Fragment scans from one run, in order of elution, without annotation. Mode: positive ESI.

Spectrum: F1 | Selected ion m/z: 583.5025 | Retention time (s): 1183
1. mass: 565.3530, height: 100
2. mass: 341.3459, height: 31
3. mass: 330.2667, height: 17
4. mass: 523.5342, height: 14
5. mass: 498.3618, height: 12
6. mass: 525.3817, height: 11
7. mass: 566.4199, height: 10
8. mass: 528.3228, height: 10
9. mass: 553.9984, height: 9
10. mass: 509.4394, height: 8
11. mass: 548.4819, height: 6
12. mass: 527.1534, height: 5
13. mass: 524.4640, height: 5
14. mass: 457.4356, height: 5
15. mass: 547.5795, height: 4
16. mass: 429.3211, height: 4
17. mass: 471.2119, height: 4
18. mass: 510.3939, height: 4
19. mass: 352.9209, height: 4
20. mass: 552.7349, height: 4
21. mass: 401.3622, height: 3
22. mass: 465.4486, height: 3
$$$$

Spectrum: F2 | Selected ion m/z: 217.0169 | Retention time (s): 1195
1. mass: 173.1226, height: 100
2. mass: 199.2116, height: 89
3. mass: 147.1043, height: 83
4. mass: 155.0533, height: 60
5. mass: 157.1326, height: 56
6. mass: 133.0309, height: 45
7. mass: 175.1352, height: 42
8. mass: 161.1993, height: 38
9. mass: 175.9830, height: 26
10. mass: 189.1198, height: 25
11. mass: 198.2042, height: 21
12. mass: 111.0521, height: 15
13. mass: 143.0813, height: 14
14. mass: 135.1357, height: 13
15. mass: 121.0560, height: 12
16. mass: 119.1478, height: 10
17. mass: 174.1486, height: 9
18. mass: 200.1576, height: 9
19. mass: 95.0550, height: 8
20. mass: 128.9749, height: 8
21. mass: 115.0486, height: 7
22. mass: 130.1092, height: 6
$$$$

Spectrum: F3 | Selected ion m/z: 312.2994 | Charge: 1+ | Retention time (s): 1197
1. mass: 284.3086, height: 100
2. mass: 294.2555, height: 78
3. mass: 295.2356, height: 43
4. mass: 270.1509, height: 20
5. mass: 152.1426, height: 11
6. mass: 228.1995, height: 11
7. mass: 186.0395, height: 11
8. mass: 151.1318, height: 10
9. mass: 252.2631, height: 10
10. mass: 209.1476, height: 9
11. mass: 277.3209, height: 8
12. mass: 267.2405, height: 8
13. mass: 263.3231, height: 8
14. mass: 109.0005, height: 8
15. mass: 111.0957, height: 7
16. mass: 214.0750, height: 7
17. mass: 200.0360, height: 7
18. mass: 242.2378, height: 6
19. mass: 241.1861, height: 5
20. mass: 253.2379, height: 5
21. mass: 138.1197, height: 5
22. mass: 268.1529, height: 5
$$$$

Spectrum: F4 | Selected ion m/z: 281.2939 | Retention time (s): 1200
1. mass: 264.2328, height: 100
2. mass: 246.2070, height: 42
3. mass: 263.2431, height: 36
4. mass: 245.1261, height: 11
5. mass: 165.1925, height: 4
6. mass: 221.2369, height: 3
7. mass: 151.0776, height: 3
8. mass: 179.1420, height: 2
9. mass: 197.1501, height: 2
10. mass: 262.2718, height: 2
11. mass: 180.1425, height: 2
12. mass: 150.0856, height: 2
13. mass: 166.1283, height: 2
14. mass: 95.0715, height: 2
15. mass: 225.2219, height: 2
16. mass: 149.1918, height: 2
17. mass: 137.0555, height: 2
18. mass: 97.1205, height: 2
19. mass: 123.0749, height: 2
20. mass: 135.0721, height: 2
21. mass: 156.1708, height: 2
22. mass: 235.2759, height: 2
$$$$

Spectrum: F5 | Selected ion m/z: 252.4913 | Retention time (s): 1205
1. mass: 235.1844, height: 100
2. mass: 217.1665, height: 42
3. mass: 234.2030, height: 10
4. mass: 193.1868, height: 6
5. mass: 211.1121, height: 5
6. mass: 236.1697, height: 5
7. mass: 128.0687, height: 5
8. mass: 135.1032, height: 4
9. mass: 151.1717, height: 4
10. mass: 109.1050, height: 4
11. mass: 123.0289, height: 3
12. mass: 137.0904, height: 3
13. mass: 161.1282, height: 3
14. mass: 195.2360, height: 3
15. mass: 168.0987, height: 3
16. mass: 156.1222, height: 3
17. mass: 149.0092, height: 2
18. mass: 95.0465, height: 2
19. mass: 142.0979, height: 2
20. mass: 170.1394, height: 2
21. mass: 121.0872, height: 2
22. mass: 133.0912, height: 2
$$$$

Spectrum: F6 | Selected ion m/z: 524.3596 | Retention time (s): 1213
1. mass: 506.4406, height: 100
2. mass: 184.0421, height: 16
3. mass: 463.2860, height: 10
4. mass: 185.0534, height: 7
5. mass: 339.3066, height: 6
6. mass: 186.0386, height: 5
7. mass: 504.4286, height: 3
8. mass: 507.4160, height: 3
9. mass: 398.4534, height: 2
10. mass: 397.8427, height: 2
11. mass: 464.3750, height: 1
$$$$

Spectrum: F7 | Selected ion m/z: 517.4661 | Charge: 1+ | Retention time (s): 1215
1. mass: 238.0935, height: 100
2. mass: 499.4275, height: 29
3. mass: 457.2935, height: 27
4. mass: 459.3114, height: 19
5. mass: 500.4283, height: 17
6. mass: 475.3101, height: 14
7. mass: 239.1003, height: 11
8. mass: 429.3945, height: 10
9. mass: 210.0652, height: 8
10. mass: 276.1926, height: 7
11. mass: 482.3155, height: 6
12. mass: 481.2811, height: 6
13. mass: 458.4023, height: 5
14. mass: 471.3558, height: 5
15. mass: 509.0117, height: 5
16. mass: 461.4301, height: 4
17. mass: 441.0840, height: 4
18. mass: 253.2319, height: 4
19. mass: 184.0531, height: 4
20. mass: 369.2731, height: 4
21. mass: 443.3088, height: 4
22. mass: 329.1995, height: 4
$$$$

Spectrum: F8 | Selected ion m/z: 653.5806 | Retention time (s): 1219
1. mass: 597.3248, height: 100
2. mass: 635.5530, height: 24
3. mass: 526.8698, height: 21
4. mass: 598.4223, height: 18
5. mass: 220.2437, height: 13
6. mass: 636.5753, height: 13
7. mass: 595.5548, height: 12
8. mass: 219.1689, height: 10
9. mass: 400.3659, height: 10
10. mass: 596.5627, height: 10
11. mass: 369.2083, height: 10
12. mass: 593.5292, height: 10
13. mass: 294.3574, height: 7
14. mass: 617.3662, height: 4
15. mass: 221.2052, height: 4
16. mass: 411.4356, height: 4
17. mass: 367.3702, height: 3
18. mass: 569.3110, height: 3
19. mass: 582.9969, height: 3
20. mass: 541.4739, height: 3
21. mass: 203.1733, height: 3
22. mass: 376.2586, height: 3
$$$$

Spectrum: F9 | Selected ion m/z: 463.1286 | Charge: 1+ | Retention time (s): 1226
1. mass: 445.3715, height: 100
2. mass: 444.3679, height: 52
3. mass: 446.3263, height: 30
4. mass: 318.3299, height: 25
5. mass: 403.3404, height: 21
6. mass: 419.2845, height: 20
7. mass: 420.3873, height: 17
8. mass: 427.4021, height: 15
9. mass: 454.7741, height: 13
10. mass: 255.0959, height: 11
11. mass: 407.1784, height: 10
12. mass: 309.2676, height: 8
13. mass: 319.3151, height: 7
14. mass: 405.3598, height: 7
15. mass: 308.3239, height: 6
16. mass: 428.3213, height: 5
17. mass: 306.1751, height: 5
18. mass: 294.2419, height: 5
19. mass: 401.4450, height: 5
20. mass: 389.4523, height: 5
21. mass: 297.2224, height: 5
22. mass: 302.3030, height: 5
$$$$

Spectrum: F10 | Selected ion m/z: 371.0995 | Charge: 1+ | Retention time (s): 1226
1. mass: 195.0359, height: 100
2. mass: 285.0094, height: 81
3. mass: 266.9987, height: 52
4. mass: 116.9678, height: 38
5. mass: 315.1581, height: 17
6. mass: 355.0694, height: 17
7. mass: 281.0508, height: 13
8. mass: 299.0618, height: 9
9. mass: 268.9494, height: 8
10. mass: 149.0446, height: 6
11. mass: 287.1637, height: 5
12. mass: 310.9980, height: 3
13. mass: 268.9783, height: 3
14. mass: 184.8551, height: 3
15. mass: 192.8974, height: 2
16. mass: 159.0151, height: 2
17. mass: 120.1013, height: 2
18. mass: 286.2113, height: 2
19. mass: 223.0623, height: 2
20. mass: 134.9789, height: 1
21. mass: 118.9839, height: 1
22. mass: 149.0589, height: 1
$$$$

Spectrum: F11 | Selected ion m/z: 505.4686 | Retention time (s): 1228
1. mass: 184.0729, height: 100
2. mass: 446.2742, height: 35
3. mass: 462.2582, height: 19
4. mass: 264.2274, height: 17
5. mass: 236.1589, height: 11
6. mass: 146.8792, height: 11
7. mass: 388.8243, height: 10
8. mass: 274.8684, height: 10
9. mass: 120.8779, height: 9
10. mass: 238.1777, height: 9
$$$$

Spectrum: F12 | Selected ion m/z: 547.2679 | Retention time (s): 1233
1. mass: 491.2399, height: 100
2. mass: 529.4432, height: 98
3. mass: 530.4987, height: 51
4. mass: 528.3926, height: 31
5. mass: 489.3427, height: 30
6. mass: 487.4430, height: 29
7. mass: 490.3401, height: 28
8. mass: 459.4864, height: 20
9. mass: 292.1985, height: 13
10. mass: 471.3768, height: 12
11. mass: 293.2114, height: 11
12. mass: 420.1824, height: 10
13. mass: 306.2445, height: 9
14. mass: 485.3509, height: 9
15. mass: 488.3303, height: 8
16. mass: 441.3882, height: 8
17. mass: 525.0262, height: 8
18. mass: 252.2453, height: 7
19. mass: 318.1620, height: 7
20. mass: 399.2955, height: 6
21. mass: 484.5127, height: 5
22. mass: 222.2183, height: 5
$$$$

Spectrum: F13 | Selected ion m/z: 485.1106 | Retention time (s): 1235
1. mass: 242.2208, height: 100
2. mass: 243.1935, height: 100
3. mass: 132.9926, height: 21
4. mass: 351.2816, height: 9
5. mass: 467.4350, height: 5
6. mass: 333.1869, height: 3
7. mass: 169.0439, height: 3
8. mass: 466.3336, height: 3
9. mass: 146.9959, height: 3
10. mass: 244.1975, height: 2
11. mass: 187.0724, height: 2
12. mass: 335.2723, height: 2
13. mass: 441.3033, height: 1
14. mass: 427.3542, height: 1
15. mass: 285.2131, height: 1
16. mass: 138.9385, height: 1
17. mass: 279.2216, height: 1
$$$$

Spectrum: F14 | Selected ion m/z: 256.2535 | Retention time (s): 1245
1. mass: 239.2160, height: 100
2. mass: 238.2238, height: 96
3. mass: 220.2351, height: 54
4. mass: 221.2263, height: 52
5. mass: 219.2381, height: 7
6. mass: 150.0883, height: 5
7. mass: 157.0856, height: 5
8. mass: 199.1684, height: 4
9. mass: 143.1610, height: 4
10. mass: 114.0770, height: 4
11. mass: 128.1653, height: 4
12. mass: 129.0822, height: 4
13. mass: 237.2227, height: 4
14. mass: 164.1078, height: 4
15. mass: 124.0594, height: 4
16. mass: 138.0876, height: 3
17. mass: 115.1137, height: 3
18. mass: 126.1125, height: 3
19. mass: 171.1160, height: 3
20. mass: 142.1165, height: 3
21. mass: 125.0444, height: 3
22. mass: 123.0686, height: 3
$$$$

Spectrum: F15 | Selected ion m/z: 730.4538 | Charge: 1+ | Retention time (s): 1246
1. mass: 713.7752, height: 100
2. mass: 674.5370, height: 73
3. mass: 694.4730, height: 70
4. mass: 712.6254, height: 70
5. mass: 645.5358, height: 61
6. mass: 672.4809, height: 59
7. mass: 495.9639, height: 57
8. mass: 671.2267, height: 49
9. mass: 670.5401, height: 46
10. mass: 433.3269, height: 44
11. mass: 489.3588, height: 36
12. mass: 184.0470, height: 35
13. mass: 611.1614, height: 35
14. mass: 477.5034, height: 31
15. mass: 636.3851, height: 29
16. mass: 307.2734, height: 26
17. mass: 392.4485, height: 26
18. mass: 695.5972, height: 23
19. mass: 393.3008, height: 21
20. mass: 436.2040, height: 21
21. mass: 618.4765, height: 20
22. mass: 612.7081, height: 20
$$$$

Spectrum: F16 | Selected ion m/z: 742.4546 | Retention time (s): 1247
1. mass: 724.5708, height: 100
2. mass: 683.5773, height: 68
3. mass: 502.4373, height: 35
4. mass: 725.6577, height: 30
5. mass: 684.7034, height: 29
6. mass: 682.4436, height: 24
7. mass: 296.2399, height: 21
8. mass: 544.4891, height: 20
9. mass: 706.4834, height: 18
10. mass: 658.5123, height: 17
11. mass: 411.8348, height: 16
12. mass: 644.6931, height: 15
13. mass: 501.3966, height: 15
14. mass: 184.0426, height: 14
15. mass: 573.6503, height: 14
16. mass: 679.3676, height: 13
17. mass: 639.2611, height: 13
18. mass: 696.4276, height: 13
19. mass: 406.9417, height: 12
20. mass: 643.4560, height: 12
21. mass: 489.2972, height: 12
22. mass: 591.6251, height: 11
$$$$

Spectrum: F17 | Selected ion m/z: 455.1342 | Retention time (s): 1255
1. mass: 437.3717, height: 100
2. mass: 447.0005, height: 51
3. mass: 436.4611, height: 27
4. mass: 213.2504, height: 26
5. mass: 395.4274, height: 23
6. mass: 399.0526, height: 21
7. mass: 438.3713, height: 21
8. mass: 419.5102, height: 21
9. mass: 377.2442, height: 15
10. mass: 423.4282, height: 13
11. mass: 409.4050, height: 13
12. mass: 446.1850, height: 12
13. mass: 334.7398, height: 9
14. mass: 297.2211, height: 9
15. mass: 396.8004, height: 9
16. mass: 283.1567, height: 9
17. mass: 375.1704, height: 9
18. mass: 267.2087, height: 8
19. mass: 382.3600, height: 8
20. mass: 252.2310, height: 8
21. mass: 410.3295, height: 8
22. mass: 325.2299, height: 8
$$$$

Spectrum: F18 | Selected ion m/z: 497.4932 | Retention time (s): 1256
1. mass: 184.0730, height: 100
2. mass: 104.1068, height: 45
3. mass: 185.0764, height: 28
4. mass: 479.3327, height: 17
5. mass: 365.0216, height: 13
6. mass: 105.1101, height: 13
7. mass: 481.0424, height: 10
8. mass: 364.0192, height: 8
9. mass: 409.3329, height: 7
10. mass: 243.2518, height: 6
11. mass: 256.2559, height: 4
12. mass: 160.0592, height: 4
13. mass: 234.8409, height: 4
14. mass: 242.9470, height: 4
15. mass: 441.2137, height: 4
16. mass: 181.8829, height: 3
17. mass: 103.0636, height: 3
18. mass: 99.9013, height: 3
$$$$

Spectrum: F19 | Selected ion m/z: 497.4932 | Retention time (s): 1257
1. mass: 255.2198, height: 100
2. mass: 256.2393, height: 74
3. mass: 479.4230, height: 73
4. mass: 254.2382, height: 51
5. mass: 242.2543, height: 34
6. mass: 244.2626, height: 29
7. mass: 480.5073, height: 13
8. mass: 184.0074, height: 12
9. mass: 437.3973, height: 11
10. mass: 407.4184, height: 8
11. mass: 185.0663, height: 5
12. mass: 441.3942, height: 5
13. mass: 325.1895, height: 3
14. mass: 104.0915, height: 3
15. mass: 365.3650, height: 3
16. mass: 291.0337, height: 3
17. mass: 230.1942, height: 3
18. mass: 440.0331, height: 2
19. mass: 311.3282, height: 2
20. mass: 439.0092, height: 2
21. mass: 488.4804, height: 2
22. mass: 423.4503, height: 2
$$$$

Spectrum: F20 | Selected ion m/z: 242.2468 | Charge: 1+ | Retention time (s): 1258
1. mass: 88.0947, height: 100
2. mass: 102.1387, height: 93
3. mass: 116.0371, height: 39
4. mass: 200.1960, height: 31
5. mass: 129.9665, height: 27
6. mass: 100.0970, height: 16
7. mass: 224.0736, height: 14
8. mass: 95.1275, height: 11
9. mass: 111.0845, height: 9
10. mass: 93.0958, height: 8
11. mass: 81.0859, height: 8
12. mass: 123.0991, height: 8
13. mass: 225.2648, height: 7
14. mass: 96.9149, height: 7
15. mass: 153.0861, height: 6
16. mass: 125.0836, height: 6
17. mass: 86.0893, height: 6
18. mass: 184.1889, height: 5
19. mass: 158.8708, height: 4
20. mass: 114.0285, height: 4
21. mass: 209.2566, height: 2
$$$$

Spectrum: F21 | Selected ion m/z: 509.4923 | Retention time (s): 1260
1. mass: 184.0732, height: 100
2. mass: 155.0104, height: 61
3. mass: 255.2511, height: 43
4. mass: 449.2089, height: 41
5. mass: 171.1372, height: 36
6. mass: 368.2869, height: 30
7. mass: 467.1571, height: 27
8. mass: 172.1403, height: 21
9. mass: 254.2491, height: 19
10. mass: 411.0967, height: 19
11. mass: 509.4851, height: 18
12. mass: 377.2376, height: 16
13. mass: 233.1828, height: 15
$$$$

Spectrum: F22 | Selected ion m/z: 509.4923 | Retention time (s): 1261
1. mass: 255.2337, height: 100
2. mass: 492.4306, height: 87
3. mass: 254.2383, height: 77
4. mass: 256.2156, height: 73
5. mass: 491.4232, height: 29
6. mass: 422.3135, height: 27
7. mass: 183.9934, height: 21
8. mass: 449.3509, height: 11
9. mass: 368.3494, height: 10
10. mass: 467.0965, height: 7
11. mass: 237.2134, height: 7
12. mass: 463.4915, height: 7
13. mass: 421.3800, height: 6
14. mass: 451.4460, height: 6
15. mass: 450.7102, height: 5
16. mass: 465.3900, height: 5
17. mass: 203.1204, height: 4
18. mass: 452.3368, height: 4
19. mass: 230.2431, height: 4
20. mass: 239.2222, height: 3
21. mass: 464.2394, height: 3
22. mass: 238.2000, height: 3
$$$$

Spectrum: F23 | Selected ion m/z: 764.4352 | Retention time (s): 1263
1. mass: 511.2464, height: 100
2. mass: 455.1793, height: 29
3. mass: 276.1895, height: 14
4. mass: 579.7009, height: 4
5. mass: 708.4157, height: 3
6. mass: 746.4525, height: 2
7. mass: 747.6367, height: 1
$$$$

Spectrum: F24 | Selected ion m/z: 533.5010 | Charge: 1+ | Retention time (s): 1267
1. mass: 280.2116, height: 100
2. mass: 254.1825, height: 39
3. mass: 263.1719, height: 14
4. mass: 245.1744, height: 8
5. mass: 515.3675, height: 3
6. mass: 516.4325, height: 1
7. mass: 237.1985, height: 1
8. mass: 219.1241, height: 1
$$$$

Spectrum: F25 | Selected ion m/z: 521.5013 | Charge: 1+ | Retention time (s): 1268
1. mass: 280.2159, height: 100
2. mass: 242.2003, height: 15
3. mass: 263.1851, height: 12
4. mass: 245.1603, height: 7
5. mass: 521.5042, height: 5
6. mass: 503.4514, height: 4
7. mass: 504.3756, height: 2
8. mass: 461.4683, height: 1
9. mass: 485.3643, height: 1
$$$$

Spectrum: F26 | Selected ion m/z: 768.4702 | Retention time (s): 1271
1. mass: 670.6027, height: 100
2. mass: 489.2734, height: 98
3. mass: 709.6111, height: 96
4. mass: 750.4464, height: 89
5. mass: 488.4064, height: 88
6. mass: 751.5685, height: 82
7. mass: 712.4196, height: 69
8. mass: 627.6244, height: 64
9. mass: 433.2404, height: 53
10. mass: 708.4885, height: 49
11. mass: 355.0001, height: 36
12. mass: 280.2516, height: 31
13. mass: 647.8317, height: 24
14. mass: 665.2065, height: 23
15. mass: 684.3828, height: 22
16. mass: 465.2517, height: 21
17. mass: 502.3669, height: 21
18. mass: 523.4739, height: 20
19. mass: 624.8959, height: 20
20. mass: 485.1508, height: 19
21. mass: 725.5395, height: 19
22. mass: 741.7955, height: 18
$$$$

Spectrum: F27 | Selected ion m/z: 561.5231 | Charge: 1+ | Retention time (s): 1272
1. mass: 281.2332, height: 100
2. mass: 282.2282, height: 52
3. mass: 280.2131, height: 50
4. mass: 264.1853, height: 14
5. mass: 265.1913, height: 8
6. mass: 263.1885, height: 8
7. mass: 246.2544, height: 8
8. mass: 247.1861, height: 4
9. mass: 543.4059, height: 4
10. mass: 245.2212, height: 4
11. mass: 544.4630, height: 3
$$$$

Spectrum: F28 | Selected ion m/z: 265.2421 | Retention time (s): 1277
1. mass: 265.2431, height: 100
2. mass: 246.2298, height: 8
3. mass: 95.0851, height: 3
4. mass: 123.1167, height: 3
$$$$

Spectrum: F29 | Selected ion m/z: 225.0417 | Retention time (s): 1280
1. mass: 207.1752, height: 100
2. mass: 208.1473, height: 48
3. mass: 189.1593, height: 33
4. mass: 190.1497, height: 17
5. mass: 128.0291, height: 5
6. mass: 208.9884, height: 3
7. mass: 109.0186, height: 3
8. mass: 165.1222, height: 3
9. mass: 206.2108, height: 3
10. mass: 114.1470, height: 2
11. mass: 123.1633, height: 2
12. mass: 168.1119, height: 2
13. mass: 166.1388, height: 2
14. mass: 95.0311, height: 2
15. mass: 142.0980, height: 1
16. mass: 147.1321, height: 1
17. mass: 149.0956, height: 1
$$$$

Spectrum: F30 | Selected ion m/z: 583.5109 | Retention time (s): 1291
1. mass: 583.5064, height: 100
2. mass: 565.4755, height: 56
3. mass: 304.3459, height: 34
4. mass: 566.4640, height: 32
5. mass: 219.2334, height: 26
6. mass: 523.4185, height: 19
7. mass: 486.3241, height: 16
8. mass: 525.5090, height: 15
9. mass: 473.2833, height: 13
10. mass: 444.1613, height: 13
11. mass: 460.5121, height: 13
12. mass: 443.1472, height: 12
13. mass: 485.3315, height: 9
14. mass: 509.3583, height: 9
15. mass: 287.3273, height: 8
16. mass: 498.3266, height: 7
17. mass: 410.2975, height: 7
18. mass: 524.4398, height: 7
19. mass: 539.4036, height: 6
20. mass: 497.0919, height: 6
21. mass: 554.4026, height: 6
22. mass: 483.3265, height: 5
$$$$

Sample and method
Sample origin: Homo sapiens
Acquired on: LTQ Orbitrap Velos
Time: 3 hours
Material: Calu-3 2B4 cells
Method: lipidomics, positive mode
Treatment: MERS-CoV delta4b mutant infection
Dataset: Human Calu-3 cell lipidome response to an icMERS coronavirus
